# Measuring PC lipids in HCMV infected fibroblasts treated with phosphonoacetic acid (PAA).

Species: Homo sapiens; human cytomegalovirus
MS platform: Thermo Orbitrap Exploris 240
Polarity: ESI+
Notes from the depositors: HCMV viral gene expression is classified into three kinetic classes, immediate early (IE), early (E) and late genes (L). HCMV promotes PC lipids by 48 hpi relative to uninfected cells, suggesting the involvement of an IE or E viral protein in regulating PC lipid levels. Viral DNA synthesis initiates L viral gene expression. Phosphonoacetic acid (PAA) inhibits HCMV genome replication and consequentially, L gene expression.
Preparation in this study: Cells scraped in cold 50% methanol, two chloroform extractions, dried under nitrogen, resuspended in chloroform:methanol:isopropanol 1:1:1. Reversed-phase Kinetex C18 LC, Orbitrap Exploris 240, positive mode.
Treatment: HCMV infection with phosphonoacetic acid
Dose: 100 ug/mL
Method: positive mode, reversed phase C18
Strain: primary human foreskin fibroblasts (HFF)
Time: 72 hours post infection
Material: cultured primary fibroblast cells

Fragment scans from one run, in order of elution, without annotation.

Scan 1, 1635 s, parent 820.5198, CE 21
413.2661 1.00, 624.8751 0.91, 290.9867 0.81,
189.1964 0.75, 184.7760 0.73, 118.1585 0.72,
204.0450 0.71

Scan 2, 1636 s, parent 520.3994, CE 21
358.9662 1.00, 94.9403 0.93, 104.0314 0.91,
83.0647 0.90, 293.2531 0.85

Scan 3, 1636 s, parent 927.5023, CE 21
927.5012 1.00, 198.0033 0.05, 101.8728 0.05,
105.0597 0.05, 397.4799 0.05, 132.9659 0.05,
248.0973 0.05, 211.0995 0.04

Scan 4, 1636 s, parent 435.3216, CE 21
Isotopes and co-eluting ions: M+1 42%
435.3261 1.00, 327.8168 0.30, 65.0354 0.30,
156.9369 0.29, 387.9123 0.28, 54.9613 0.28,
104.1299 0.26, 88.0866 0.26, 158.0221 0.26,
422.3323 0.25, 84.9840 0.24

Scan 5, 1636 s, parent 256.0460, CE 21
256.0460 1.00, 194.0092 0.57

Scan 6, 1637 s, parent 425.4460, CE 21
158.9639 1.00, 288.9232 0.12, 152.1793 0.11,
69.9146 0.10, 328.6590 0.10

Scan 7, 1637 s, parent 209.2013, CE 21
209.2011 1.00, 149.0232 0.10, 167.0340 0.01

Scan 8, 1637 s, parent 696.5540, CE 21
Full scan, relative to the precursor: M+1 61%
413.2668 1.00, 158.9641 0.55, 161.0849 0.17,
192.8284 0.17, 74.0816 0.16

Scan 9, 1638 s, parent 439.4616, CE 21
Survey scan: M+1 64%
102.1277 1.00, 260.7267 0.51, 302.2401 0.48,
156.8884 0.45

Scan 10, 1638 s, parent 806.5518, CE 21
415.2727 1.00, 414.2701 0.79, 416.2762 0.56,
203.0851 0.51, 413.2676 0.48, 719.4614 0.13,
367.8387 0.12, 408.9115 0.12, 604.1451 0.11,
798.5103 0.11, 144.9144 0.11, 403.8146 0.10,
321.8039 0.10, 565.1133 0.10

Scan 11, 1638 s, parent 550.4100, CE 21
80.9479 1.00, 461.4101 0.44, 317.6617 0.43,
493.8074 0.41, 175.0937 0.40, 141.1025 0.40,
367.7623 0.36

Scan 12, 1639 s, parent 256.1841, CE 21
256.1841 1.00, 194.0093 0.07, 88.0756 0.01

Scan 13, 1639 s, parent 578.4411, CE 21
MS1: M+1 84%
158.9644 1.00, 440.9774 0.75, 107.9664 0.73,
231.2643 0.66, 200.8922 0.66

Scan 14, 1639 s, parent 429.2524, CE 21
359.0283 1.00, 413.2592 0.29, 177.0129 0.29

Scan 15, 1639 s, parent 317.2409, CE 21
102.1278 1.00, 145.8774 0.49, 152.0526 0.47,
218.1942 0.42, 141.9620 0.41, 50.0280 0.36

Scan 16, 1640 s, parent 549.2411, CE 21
413.2675 1.00, 290.6186 0.58, 169.2259 0.55,
159.3944 0.51, 127.5270 0.50, 395.3566 0.50,
103.2361 0.49, 170.0632 0.49

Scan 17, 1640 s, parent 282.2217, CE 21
282.2217 1.00, 102.8890 0.02, 74.8730 0.02,
81.8769 0.02, 215.8633 0.02

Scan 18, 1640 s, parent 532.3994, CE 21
142.1226 1.00, 116.1311 0.16, 115.0166 0.15,
66.9649 0.15, 87.9536 0.14, 99.0973 0.14,
280.8419 0.12, 122.9113 0.12

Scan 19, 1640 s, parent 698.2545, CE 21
698.2567 1.00, 295.1030 0.71, 221.0848 0.47,
369.1230 0.43, 225.0425 0.35, 102.1279 0.29,
450.7232 0.28, 144.1360 0.27, 107.0772 0.25

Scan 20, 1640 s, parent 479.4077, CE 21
88.1121 1.00, 89.1154 0.20, 71.0855 0.03,
170.2076 0.03, 72.9636 0.03, 100.0158 0.03,
149.0239 0.02, 225.9263 0.02, 474.8824 0.02,
174.0728 0.02, 77.8812 0.02

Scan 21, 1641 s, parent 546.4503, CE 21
156.1383 1.00, 202.0655 0.40, 403.1360 0.25,
323.7818 0.24, 286.9994 0.23, 351.7895 0.23,
105.0002 0.23, 311.9110 0.22, 387.0335 0.22

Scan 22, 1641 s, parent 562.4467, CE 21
88.1121 1.00, 113.9592 0.45, 483.7332 0.40,
100.9074 0.39, 104.1304 0.38, 144.9734 0.37,
334.8658 0.37, 131.0769 0.37

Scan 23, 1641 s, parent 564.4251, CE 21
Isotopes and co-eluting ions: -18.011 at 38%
351.8372 1.00, 89.8489 0.90, 158.5708 0.83,
458.5612 0.78, 106.6484 0.77, 113.8220 0.77,
276.1053 0.75

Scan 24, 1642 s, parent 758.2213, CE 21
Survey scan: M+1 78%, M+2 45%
758.2206 1.00, 299.0614 0.31, 281.0504 0.12,
359.0281 0.12, 355.0707 0.12, 415.0354 0.11,
429.0880 0.11, 503.1066 0.10, 184.0735 0.08,
341.0174 0.07, 221.0844 0.07, 225.0429 0.06,
149.0453 0.06, 239.0947 0.05, 167.0551 0.04,
91.0572 0.03, 751.7859 0.03, 712.4841 0.03

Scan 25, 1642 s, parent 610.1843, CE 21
355.0703 1.00, 610.1836 0.87, 374.2975 0.12,
239.0942 0.11, 389.7666 0.11, 221.0827 0.11,
241.0851 0.11, 293.2741 0.10, 285.0086 0.10,
354.2974 0.10, 148.0919 0.10

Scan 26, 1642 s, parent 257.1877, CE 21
257.1876 1.00, 195.0133 0.03, 91.9510 0.02

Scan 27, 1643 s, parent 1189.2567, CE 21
202.0887 1.00, 128.8570 0.55, 189.1462 0.54,
898.0906 0.53, 615.7350 0.53, 610.6942 0.50

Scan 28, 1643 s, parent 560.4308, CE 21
170.1538 1.00, 158.9640 0.97, 506.8599 0.25,
210.7888 0.24, 424.8971 0.24, 270.2846 0.23,
237.1684 0.23, 238.1785 0.22, 225.9196 0.22,
91.0561 0.22, 312.8422 0.20

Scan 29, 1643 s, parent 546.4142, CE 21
156.1383 1.00, 169.0451 0.32, 338.1184 0.29,
281.3304 0.26, 66.0174 0.24, 332.3838 0.23,
85.8874 0.23

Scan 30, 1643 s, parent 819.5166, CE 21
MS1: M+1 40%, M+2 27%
413.2656 1.00, 158.9643 0.40, 173.1398 0.23,
91.1292 0.20, 94.0754 0.20

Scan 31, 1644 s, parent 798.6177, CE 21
657.9500 1.00, 245.1283 0.93, 264.2439 0.90,
112.0085 0.89, 694.7522 0.89, 296.0099 0.81

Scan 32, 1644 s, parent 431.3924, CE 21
158.9641 1.00, 60.0808 0.19, 64.9774 0.13,
150.0606 0.08, 431.3928 0.08, 133.9388 0.08,
208.1281 0.07, 419.2179 0.07, 172.0000 0.07,
86.9789 0.07, 273.0646 0.07

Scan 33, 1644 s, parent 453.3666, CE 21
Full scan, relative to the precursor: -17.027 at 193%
60.0808 1.00, 61.0842 0.19, 418.2719 0.17,
108.8598 0.16, 50.9240 0.16, 67.0479 0.15,
107.0582 0.15, 113.0932 0.14, 75.0728 0.14,
103.1236 0.13

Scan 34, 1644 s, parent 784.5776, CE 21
393.2979 1.00, 394.3017 0.93, 414.2699 0.86,
413.2661 0.81, 784.5886 0.35, 184.0731 0.35,
640.3329 0.32, 467.6607 0.32, 640.2686 0.29,
84.0359 0.28, 371.4095 0.28, 169.8774 0.28,
326.7292 0.27, 371.3704 0.27, 499.4745 0.27,
324.8994 0.26

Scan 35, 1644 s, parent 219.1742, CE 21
219.1743 1.00, 216.0882 0.02

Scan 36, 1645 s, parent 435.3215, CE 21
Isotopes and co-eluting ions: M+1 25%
435.3230 1.00, 351.6640 0.27, 329.8195 0.26,
84.0935 0.26, 148.0492 0.25, 80.0123 0.24

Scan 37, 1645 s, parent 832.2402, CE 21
832.2395 1.00, 355.0700 0.58, 299.0616 0.17,
413.2667 0.13, 221.0845 0.12, 281.0523 0.12,
149.0448 0.10, 225.0436 0.09, 359.0297 0.09,
415.0366 0.08, 406.7209 0.07, 272.1593 0.07,
161.9444 0.06, 239.0944 0.06, 481.1369 0.06,
240.8494 0.06, 472.8752 0.06, 339.8357 0.06

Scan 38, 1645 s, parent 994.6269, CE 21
203.0850 1.00, 994.6232 0.61, 237.1121 0.31,
203.1553 0.22, 977.5992 0.20, 569.4939 0.19,
293.1751 0.19, 631.1961 0.18, 782.5530 0.18,
340.0080 0.16

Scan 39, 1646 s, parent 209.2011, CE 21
209.2010 1.00, 149.0232 0.26, 167.0339 0.04,
150.0267 0.01

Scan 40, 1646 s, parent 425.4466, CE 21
158.9641 1.00, 275.8757 0.21, 408.0369 0.19,
238.9706 0.18, 399.1968 0.17

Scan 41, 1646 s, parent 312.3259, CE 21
312.3258 1.00, 203.0853 0.11, 207.1854 0.02,
120.0003 0.02, 105.9506 0.02

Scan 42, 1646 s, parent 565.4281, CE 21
282.2810 1.00, 315.7318 0.91, 395.2679 0.86,
147.9557 0.85

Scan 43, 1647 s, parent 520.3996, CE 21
266.7141 1.00, 503.0379 1.00, 152.1268 0.96,
408.4835 0.93, 73.9969 0.93, 66.0081 0.91,
163.1203 0.90, 184.0901 0.89

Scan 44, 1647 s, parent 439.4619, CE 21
260.9543 1.00, 415.1105 0.90, 57.9819 0.78

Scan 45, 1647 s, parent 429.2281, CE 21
175.8624 1.00, 357.8121 0.99, 81.0478 0.98,
391.8786 0.97, 325.6921 0.97, 381.9731 0.93

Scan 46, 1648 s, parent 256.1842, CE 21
256.1841 1.00, 194.0093 0.06, 88.0757 0.01

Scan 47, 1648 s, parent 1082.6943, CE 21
1082.6934 1.00, 563.2278 0.35, 731.4135 0.31,
675.3535 0.26, 619.2892 0.23, 787.4807 0.15,
729.2903 0.10, 219.1743 0.07, 823.4048 0.04,
963.8069 0.03, 785.3496 0.03, 843.5416 0.03,
163.1116 0.03, 252.3026 0.03, 119.9456 0.03,
453.2256 0.03, 149.1821 0.02, 565.6387 0.02

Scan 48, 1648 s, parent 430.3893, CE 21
158.9641 1.00, 60.0807 0.82, 430.3893 0.24,
64.9774 0.14, 311.2935 0.09, 102.0693 0.07,
132.1458 0.07, 162.9363 0.07, 84.0663 0.06

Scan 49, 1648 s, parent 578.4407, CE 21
202.0888 1.00, 464.1262 0.64, 175.2967 0.62,
350.6276 0.60, 126.2817 0.56, 88.9217 0.56,
118.6047 0.55, 77.4911 0.53, 63.8458 0.52

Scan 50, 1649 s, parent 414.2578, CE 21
302.1444 1.00, 301.1409 0.52, 189.0159 0.16,
171.0054 0.15

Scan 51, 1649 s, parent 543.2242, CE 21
413.2660 1.00, 543.2219 0.76, 335.1174 0.15,
137.9537 0.12, 66.0529 0.12, 119.9893 0.12,
377.1482 0.12, 76.0980 0.11

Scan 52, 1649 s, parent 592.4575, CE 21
113.8679 1.00, 134.1416 0.83, 180.0824 0.83,
416.4896 0.79, 81.9515 0.78

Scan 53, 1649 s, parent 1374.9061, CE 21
371.6732 1.00, 738.8881 0.96, 593.6973 0.87,
235.0629 0.85, 590.5049 0.83

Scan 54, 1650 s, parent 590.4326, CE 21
102.1276 1.00, 590.4304 0.30, 545.9520 0.06,
80.9992 0.06, 99.0185 0.06

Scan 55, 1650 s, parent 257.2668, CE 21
257.2668 1.00, 195.0131 0.01, 94.8987 0.01,
253.9171 0.01

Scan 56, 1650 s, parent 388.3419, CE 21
133.7149 1.00, 63.5115 0.86, 50.7530 0.86,
248.5833 0.86, 53.6135 0.85, 240.7056 0.84,
95.6863 0.83, 50.2642 0.80, 60.4660 0.80,
158.4372 0.79, 75.6878 0.76, 119.4723 0.72,
141.4729 0.72, 69.7598 0.71

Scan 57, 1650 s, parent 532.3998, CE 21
142.1226 1.00, 413.2673 0.24, 396.3733 0.09,
395.9728 0.09, 306.3222 0.09, 134.0065 0.09,
88.0824 0.09, 69.9838 0.08

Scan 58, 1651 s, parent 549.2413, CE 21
413.2665 1.00, 60.0809 0.20, 549.2354 0.19,
151.9368 0.15, 323.9387 0.14, 183.2223 0.14,
270.8008 0.14, 68.0277 0.13

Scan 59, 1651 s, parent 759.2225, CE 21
759.2225 1.00, 299.0623 0.20, 281.0509 0.15,
184.0734 0.13, 504.1063 0.12, 415.0366 0.11,
430.0897 0.09, 300.0620 0.08, 149.0450 0.07,
355.0709 0.07, 221.0847 0.07, 341.0186 0.06,
360.0287 0.06, 359.0286 0.06, 239.0951 0.06,
356.0722 0.05, 342.0203 0.04, 340.8847 0.04

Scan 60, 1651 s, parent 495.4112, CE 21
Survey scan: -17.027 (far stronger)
102.1276 1.00, 103.1310 0.43, 495.4148 0.14,
381.2570 0.10, 323.9480 0.09, 345.3327 0.09,
440.6992 0.09, 74.0030 0.08
